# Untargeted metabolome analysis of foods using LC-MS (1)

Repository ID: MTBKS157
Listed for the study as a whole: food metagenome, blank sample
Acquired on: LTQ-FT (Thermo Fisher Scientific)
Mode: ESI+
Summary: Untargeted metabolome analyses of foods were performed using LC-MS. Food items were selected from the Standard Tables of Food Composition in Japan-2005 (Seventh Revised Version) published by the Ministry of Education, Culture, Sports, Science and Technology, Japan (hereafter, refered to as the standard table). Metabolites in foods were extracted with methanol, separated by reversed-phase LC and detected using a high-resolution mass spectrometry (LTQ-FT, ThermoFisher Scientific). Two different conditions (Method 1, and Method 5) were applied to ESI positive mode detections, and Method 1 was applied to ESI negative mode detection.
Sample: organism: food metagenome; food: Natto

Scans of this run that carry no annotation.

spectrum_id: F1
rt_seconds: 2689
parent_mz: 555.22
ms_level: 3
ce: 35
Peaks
407.3533,100
538.1224,74
527.3505,63
456.2416,61
479.3155,20
486.4289,17
413.0924,16
536.5754,14
510.4498,12
509.5251,11
537.3029,10
468.1501,9
462.3257,8
359.1279,7
519.9131,7
196.9230,7
427.4382,7
228.0165,6
442.1648,6
258.9641,6
437.3566,6
396.3633,5
342.3543,5
424.1644,5
379.4781,5
330.8116,5
484.4605,4
476.8528,4
$$$$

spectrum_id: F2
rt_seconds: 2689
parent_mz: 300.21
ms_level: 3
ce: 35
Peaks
169.0484,100
141.0562,19
282.0475,10
203.0096,8
$$$$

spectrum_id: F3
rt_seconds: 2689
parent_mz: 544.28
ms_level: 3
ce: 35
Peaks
526.3119,100
413.2458,89
342.1364,34
498.2743,28
351.1611,28
379.1874,26
431.2252,20
516.4700,13
499.3483,11
314.2360,8
429.3943,7
323.0963,6
360.3879,6
237.9921,5
397.4880,4
473.4294,4
395.2957,3
310.3204,2
457.3870,2
$$$$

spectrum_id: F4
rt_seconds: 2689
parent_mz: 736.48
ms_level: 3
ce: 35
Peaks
637.5856,100
622.1081,93
619.0991,90
591.7924,87
708.6275,64
$$$$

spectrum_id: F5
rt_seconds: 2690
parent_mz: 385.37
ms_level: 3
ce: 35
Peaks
310.2116,100
197.0056,53
189.8935,18
$$$$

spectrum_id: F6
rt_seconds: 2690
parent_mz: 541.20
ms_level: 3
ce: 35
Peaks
513.2177,100
311.0154,88
378.2191,52
495.1467,50
283.1452,42
394.1038,35
523.2375,25
409.3168,25
203.0743,22
496.3312,14
408.3375,6
332.2722,6
426.1414,5
360.1222,5
376.2049,4
381.2238,4
469.4179,4
412.2216,4
486.3879,4
341.7425,3
454.1378,3
337.1438,3
506.0648,3
349.1492,3
406.2971,2
314.2538,2
478.1891,2
$$$$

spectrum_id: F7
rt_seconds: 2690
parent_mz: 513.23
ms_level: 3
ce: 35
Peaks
496.2798,100
495.3797,38
394.2163,29
381.0651,23
349.0984,22
378.1311,13
468.2795,8
450.2661,7
350.0586,7
477.3719,6
478.1647,5
231.1467,3
283.5446,3
353.3908,3
238.0162,3
158.0483,3
333.3394,2
$$$$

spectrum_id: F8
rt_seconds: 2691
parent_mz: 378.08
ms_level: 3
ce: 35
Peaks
350.1326,100
332.1920,34
342.1094,25
360.0497,22
361.1598,6
263.1323,5
314.2618,3
$$$$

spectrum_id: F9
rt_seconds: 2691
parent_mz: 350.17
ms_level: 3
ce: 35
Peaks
332.1614,100
333.2676,29
119.9770,11
315.2288,6
314.2084,4
231.0933,4
180.7582,4
273.3269,3
304.0966,2
$$$$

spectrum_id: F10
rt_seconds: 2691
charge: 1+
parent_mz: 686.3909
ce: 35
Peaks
328.2299,100
555.4400,49
359.1538,37
427.3745,32
668.4201,28
554.6657,12
260.1086,10
197.1309,8
403.1812,7
456.3840,5
538.3215,3
669.4246,3
667.6962,3
640.2864,3
642.3167,2
660.9621,2
677.6351,2
624.8409,2
625.8452,2
$$$$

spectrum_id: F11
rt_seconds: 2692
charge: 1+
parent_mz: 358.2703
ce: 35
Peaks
227.0929,100
199.1427,13
$$$$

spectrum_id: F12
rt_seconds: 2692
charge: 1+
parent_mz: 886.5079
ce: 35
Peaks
608.4168,100
591.3925,23
563.3425,19
590.5951,18
716.4837,9
495.2878,8
580.4411,8
395.1736,6
492.1478,4
478.2776,4
705.4327,3
868.5269,3
450.2565,3
382.2748,3
438.3088,2
573.5509,2
367.1544,2
$$$$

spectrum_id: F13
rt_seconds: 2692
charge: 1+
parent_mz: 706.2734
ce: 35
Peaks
541.2034,100
513.3006,60
688.3566,42
495.1437,38
394.2509,33
378.1850,25
523.2359,15
311.0884,11
590.2917,8
496.2648,8
313.1845,7
687.6536,7
525.2625,7
559.3344,7
660.3568,6
543.3589,5
468.0959,5
283.1703,5
542.0015,4
376.1719,4
350.1606,4
558.3564,3
570.3170,3
588.3168,3
263.1883,3
574.4969,3
591.2009,3
661.6796,3
$$$$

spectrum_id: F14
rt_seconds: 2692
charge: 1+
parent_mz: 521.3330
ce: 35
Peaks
295.2333,100
340.1300,66
227.0456,40
503.2703,19
356.2454,10
355.1686,9
277.1316,9
242.0381,7
390.2698,6
199.2086,6
293.9562,3
261.1373,3
502.2861,3
475.2968,3
389.0571,3
243.0698,3
374.1272,2
$$$$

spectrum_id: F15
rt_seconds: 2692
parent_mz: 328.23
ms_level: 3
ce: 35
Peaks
197.1312,100
169.0562,17
310.1689,3
215.2539,2
$$$$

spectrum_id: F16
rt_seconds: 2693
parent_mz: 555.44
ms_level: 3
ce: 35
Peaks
538.2264,100
407.2064,84
527.2562,83
456.4874,83
537.2916,51
359.1948,32
379.0485,19
479.4485,14
399.2690,12
328.1191,11
369.4152,11
427.1790,9
527.9551,8
510.1567,8
260.1027,7
231.0077,7
462.1301,6
440.5499,6
308.1769,6
387.2881,5
197.0943,3
296.2554,3
486.5135,3
466.9171,3
278.1772,3
438.9806,3
422.1893,3
314.1993,2
$$$$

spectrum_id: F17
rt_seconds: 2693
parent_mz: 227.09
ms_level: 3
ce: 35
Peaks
199.1227,100
$$$$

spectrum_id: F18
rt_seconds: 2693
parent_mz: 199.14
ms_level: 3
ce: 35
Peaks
86.1834,100
$$$$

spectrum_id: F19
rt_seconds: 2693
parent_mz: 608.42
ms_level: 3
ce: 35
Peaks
591.3951,100
563.4467,44
590.3514,36
382.2307,18
580.4922,14
492.0856,11
395.2310,10
254.0146,7
480.3920,6
562.8381,6
339.2975,5
497.3278,5
325.1954,4
435.4476,3
452.6801,3
367.1334,3
509.3488,3
573.5644,2
$$$$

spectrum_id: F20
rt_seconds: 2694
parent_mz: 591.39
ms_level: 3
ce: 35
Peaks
563.4658,100
573.5015,36
562.7813,32
545.2595,13
491.9621,12
395.0437,11
492.5930,10
169.2721,9
505.3779,8
490.1848,7
445.3622,6
574.8526,4
226.1885,4
218.9187,3
292.5225,3
464.2994,3
478.0004,3
462.6234,3
345.9476,2
337.3757,2
377.3568,2
317.9778,2
254.2082,2
$$$$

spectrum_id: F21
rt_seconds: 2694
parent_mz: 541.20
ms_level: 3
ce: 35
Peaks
513.2039,100
311.0369,65
283.1314,58
378.0838,50
409.2289,47
495.2019,30
394.2076,20
523.2254,17
202.9344,16
496.2754,13
376.1769,8
524.3749,7
349.8940,7
478.1454,6
348.6600,6
469.4106,5
391.2565,5
468.4547,5
426.6498,5
506.4213,4
466.8159,4
224.0774,3
315.2121,3
332.0065,3
218.1183,3
278.9586,3
407.8582,2
360.1967,2
$$$$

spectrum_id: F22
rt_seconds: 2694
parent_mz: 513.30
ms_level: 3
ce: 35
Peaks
496.2598,100
495.3225,37
394.0786,24
381.2155,17
378.0475,13
349.1879,12
477.4428,7
350.1982,6
467.9408,5
304.8741,4
377.2978,3
293.3519,3
450.3225,3
191.8350,2
$$$$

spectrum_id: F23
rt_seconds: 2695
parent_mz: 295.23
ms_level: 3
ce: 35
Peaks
182.0936,100
267.2192,70
277.1155,48
249.0410,16
85.9557,13
119.9921,5
154.0753,4
164.9880,4
$$$$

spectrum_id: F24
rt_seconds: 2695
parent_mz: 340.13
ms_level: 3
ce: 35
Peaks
227.0739,100
295.2430,43
199.1603,3
$$$$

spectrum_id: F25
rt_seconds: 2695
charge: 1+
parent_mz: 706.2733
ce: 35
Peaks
541.2419,100
513.3334,55
688.2565,48
394.2333,31
495.1813,30
378.2811,21
523.1049,12
543.2321,8
525.3458,8
283.0295,8
311.0410,8
468.0533,7
642.4704,7
313.2586,6
496.2383,5
660.1522,5
333.1177,4
670.4138,4
590.2729,4
591.5433,4
376.1943,4
350.1756,3
542.4401,3
559.3669,3
479.2466,3
366.2659,3
558.7462,3
477.3030,3
$$$$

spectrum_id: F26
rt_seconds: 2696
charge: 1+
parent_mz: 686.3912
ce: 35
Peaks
328.2363,100
555.3730,61
359.1553,46
668.4141,43
427.2806,32
403.2940,26
260.0465,10
538.2625,8
197.0521,7
569.5656,6
677.3599,6
669.3286,5
630.5598,5
439.3557,4
662.1459,4
407.2672,4
520.5027,4
652.9192,4
620.4116,4
510.1405,4
650.3168,3
502.6033,3
671.6558,3
310.3661,3
456.3935,3
563.5739,3
527.4233,3
242.9589,3
$$$$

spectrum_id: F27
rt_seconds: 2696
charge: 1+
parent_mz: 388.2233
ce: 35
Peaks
156.0497,100
370.3006,21
342.1546,9
211.0985,4
187.9503,2
$$$$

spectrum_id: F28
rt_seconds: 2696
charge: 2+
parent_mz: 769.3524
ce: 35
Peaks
726.5972,100
752.2460,58
1168.7812,54
641.7532,37
751.4379,35
541.4245,31
734.2776,30
557.3786,27
639.5741,27
1226.2999,25
710.8886,25
660.0617,24
613.4180,22
1012.5459,21
638.7474,21
1044.9460,20
895.7960,18
542.7040,18
620.7896,17
717.6204,16
908.6531,16
1349.7104,16
716.8284,15
577.3409,15
1016.0070,15
642.5660,15
495.3442,14
1054.2505,14
$$$$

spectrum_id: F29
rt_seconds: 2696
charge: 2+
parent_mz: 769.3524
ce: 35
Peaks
751.3002,100
688.5650,62
541.8420,54
557.4308,54
623.3530,54
604.2447,49
656.4908,47
711.7769,46
731.8447,45
636.2994,43
358.1557,36
627.7994,34
638.2032,32
1014.2219,32
492.5367,30
640.6248,29
560.0133,28
563.5932,27
470.1218,26
698.5941,25
533.4994,24
499.4282,24
1250.7914,24
654.3526,24
364.5959,24
1052.3586,24
525.3881,24
935.2873,23
$$$$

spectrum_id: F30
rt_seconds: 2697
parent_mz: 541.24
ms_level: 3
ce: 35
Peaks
513.2570,100
311.1906,84
283.1619,69
378.1583,61
495.1898,58
409.0063,41
394.2573,31
496.2529,28
523.3126,25
409.6124,20
202.9944,12
332.1116,8
349.1267,6
349.7656,5
381.1649,5
452.4302,5
444.4299,4
426.1008,4
337.2164,3
466.4305,3
231.0804,3
524.1892,3
233.1228,2
454.4092,2
279.0869,2
390.9445,2
$$$$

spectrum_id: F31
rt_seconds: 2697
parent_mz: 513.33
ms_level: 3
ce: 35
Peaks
496.2200,100
394.0773,31
495.2488,23
349.2130,23
381.2545,20
378.0676,11
478.1373,6
444.6455,4
283.4298,3
468.2198,3
353.2391,2
$$$$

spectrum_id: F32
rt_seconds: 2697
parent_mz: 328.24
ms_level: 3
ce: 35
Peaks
197.0085,100
169.1273,27
310.2505,4
$$$$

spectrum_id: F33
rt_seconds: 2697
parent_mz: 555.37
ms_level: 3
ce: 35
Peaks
538.2368,100
407.0533,86
456.2697,68
537.2635,47
527.3096,45
359.1560,34
327.9556,17
346.3600,16
510.1343,15
260.1638,15
479.1564,14
445.3154,13
438.1799,10
342.3239,9
490.5008,9
413.2368,8
511.3704,8
441.3797,7
453.1936,7
196.9644,6
324.4422,6
326.3817,5
379.3625,5
486.4088,5
399.2643,4
296.2341,4
461.6431,4
203.2710,3
$$$$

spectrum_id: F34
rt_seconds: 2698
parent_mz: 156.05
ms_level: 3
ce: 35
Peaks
88.0124,100
138.0788,98
99.9974,77
128.1059,17
95.9419,14
70.0033,10
113.9271,10
81.8008,7
135.9459,6
138.9974,5
71.9579,4
85.0602,4
120.8324,3
85.9602,3
96.9918,3
109.2015,2
$$$$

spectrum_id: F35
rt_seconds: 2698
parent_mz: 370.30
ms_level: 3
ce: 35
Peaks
342.3363,100
229.1984,18
324.3318,7
257.2836,7
223.0197,4
299.3944,4
215.9869,3
188.2262,3
285.0930,3
230.2237,2
$$$$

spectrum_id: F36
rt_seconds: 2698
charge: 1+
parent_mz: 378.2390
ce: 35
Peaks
247.0290,100
219.1622,11
360.1310,2
$$$$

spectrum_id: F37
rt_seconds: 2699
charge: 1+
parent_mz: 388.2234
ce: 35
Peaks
156.0693,100
370.1812,18
342.1127,7
211.1380,3
205.0656,3
$$$$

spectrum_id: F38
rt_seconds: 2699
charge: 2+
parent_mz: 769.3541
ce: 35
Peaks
751.4843,100
752.4003,66
650.3298,65
557.2798,49
726.2180,47
638.3066,43
927.7885,41
541.3458,41
337.1878,40
1023.3423,36
655.7556,34
657.6194,34
1244.5291,33
706.3353,32
1525.0131,32
470.4380,31
587.2547,30
712.0170,28
507.1959,28
933.4579,28
760.8022,28
585.3626,25
619.1015,25
596.9550,24
734.3926,24
695.9301,23
622.2711,23
753.7027,22
$$$$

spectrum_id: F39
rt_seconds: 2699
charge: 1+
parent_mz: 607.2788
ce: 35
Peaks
441.2062,100
589.2918,94
588.4067,53
394.1855,36
442.1949,19
277.1040,18
229.0252,18
295.0839,14
475.1376,12
395.3090,10
562.1947,10
413.1119,8
329.2838,8
213.0537,7
597.4600,7
342.0848,6
489.3641,6
425.3400,6
560.4244,6
312.1659,6
476.3688,6
293.0800,5
590.2574,5
571.2307,4
330.2176,4
392.2458,4
473.2915,4
532.9929,4
$$$$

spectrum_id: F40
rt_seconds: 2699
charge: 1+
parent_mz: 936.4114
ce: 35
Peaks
918.4352,100
651.3021,74
644.2977,71
708.3594,56
690.3264,37
633.1984,25
470.1966,21
587.4139,20
900.3696,18
623.3821,18
662.1728,16
527.2437,15
472.3022,15
605.2385,12
680.4092,12
615.4122,10
917.7526,9
672.3683,9
786.6328,8
755.3976,7
350.2515,6
509.1432,6
773.3333,6
606.1818,6
419.3384,6
588.3486,6
804.9463,5
578.3441,5
$$$$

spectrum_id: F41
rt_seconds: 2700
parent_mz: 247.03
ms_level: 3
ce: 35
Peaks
219.1848,100
$$$$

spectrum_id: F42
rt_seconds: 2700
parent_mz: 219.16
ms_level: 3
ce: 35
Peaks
119.9184,100
174.0378,9
71.8829,4
$$$$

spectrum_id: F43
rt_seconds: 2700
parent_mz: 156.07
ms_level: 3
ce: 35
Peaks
138.0668,100
87.9844,96
99.9941,55
69.8652,20
121.0299,13
68.9703,12
135.9013,9
139.1473,9
86.0266,6
71.8941,6
128.1412,4
110.9651,4
85.3766,4
70.9303,4
114.0758,3
109.8610,3
96.1058,2
$$$$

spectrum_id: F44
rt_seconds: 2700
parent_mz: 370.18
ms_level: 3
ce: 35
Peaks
342.2492,100
326.2825,25
352.2892,14
228.9180,12
156.1703,11
324.2357,8
130.2827,7
187.7896,6
256.7974,4
169.9899,4
299.2991,4
217.3140,4
199.0359,3
295.0591,3
$$$$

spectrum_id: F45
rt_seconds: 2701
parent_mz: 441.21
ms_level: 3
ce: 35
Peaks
413.3247,100
342.0156,43
229.1317,27
423.3726,19
396.1554,11
328.0554,11
213.1190,11
312.2437,11
395.0860,10
185.1487,9
197.3087,8
277.0668,5
340.3263,5
199.3074,5
217.2688,5
224.9945,4
294.2960,3
342.6619,3
219.1977,3
297.2758,3
278.1768,2
151.0331,2
$$$$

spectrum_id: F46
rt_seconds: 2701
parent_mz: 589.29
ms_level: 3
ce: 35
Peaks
571.4034,100
287.1735,65
448.3013,33
303.1977,27
570.5386,18
443.3816,12
449.1981,10
561.2111,10
560.4788,7
256.3133,7
475.3464,7
288.0239,6
517.1650,5
555.9446,5
457.1734,4
472.2497,4
474.4418,4
503.1132,4
378.2791,4
423.4078,4
431.4522,4
476.4788,3
547.1665,3
471.4421,3
526.4850,3
368.1438,3
444.5687,3
425.5500,2
$$$$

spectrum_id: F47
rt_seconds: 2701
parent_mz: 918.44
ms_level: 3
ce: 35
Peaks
900.4035,100
509.1703,32
672.2729,25
882.4067,23
690.2894,23
901.4821,20
757.8632,15
872.5845,15
644.3582,14
662.3680,14
616.3550,14
783.3998,11
803.3738,11
429.4180,11
438.5510,11
608.1219,10
481.1401,10
633.3365,9
801.3083,9
854.9771,8
805.0754,8
599.1971,8
503.4609,7
689.4469,7
770.9889,7
645.0702,7
555.1411,7
533.6332,6
$$$$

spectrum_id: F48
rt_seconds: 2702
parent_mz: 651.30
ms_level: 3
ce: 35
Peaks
633.1790,100
470.3211,58
292.8975,36
605.2198,35
623.4437,30
615.2657,27
607.6451,26
576.2137,21
448.3481,20
430.0798,19
359.0970,18
488.3239,16
350.2877,15
577.3130,14
437.2230,12
277.3376,11
333.0743,11
504.8631,11
547.5773,11
420.0754,11
285.0737,10
515.9771,9
425.4080,8
578.4539,7
465.3721,7
265.0345,7
284.2003,6
475.9799,6
$$$$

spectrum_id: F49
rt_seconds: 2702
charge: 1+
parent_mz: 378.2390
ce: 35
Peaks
247.0136,100
219.1035,13
$$$$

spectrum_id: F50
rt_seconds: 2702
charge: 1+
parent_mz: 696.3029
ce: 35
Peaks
490.1853,100
529.2413,53
472.2285,48
462.2667,46
547.3263,31
660.3519,29
354.2058,24
678.4604,21
501.3031,20
444.2182,18
343.0812,16
325.0779,15
315.1564,15
297.2108,13
519.3477,12
677.7370,10
445.2216,7
565.3630,6
650.4360,5
261.2666,4
320.0939,4
511.1999,4
524.3264,4
377.2401,4
484.1642,4
467.2018,3
603.3517,3
427.1918,3
$$$$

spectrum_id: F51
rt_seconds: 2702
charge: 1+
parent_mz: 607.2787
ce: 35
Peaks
589.3146,100
441.2371,77
588.3945,46
394.0878,31
475.2941,18
442.3104,14
413.1885,12
277.1432,11
295.2719,10
229.1019,10
312.2126,10
213.0119,7
571.4384,6
329.1741,6
597.5007,5
328.3016,5
542.8394,5
476.2397,5
474.2920,5
562.5871,5
598.4287,4
545.3106,4
490.2504,4
473.3715,4
342.1958,4
459.2261,3
395.1876,3
414.0980,3
$$$$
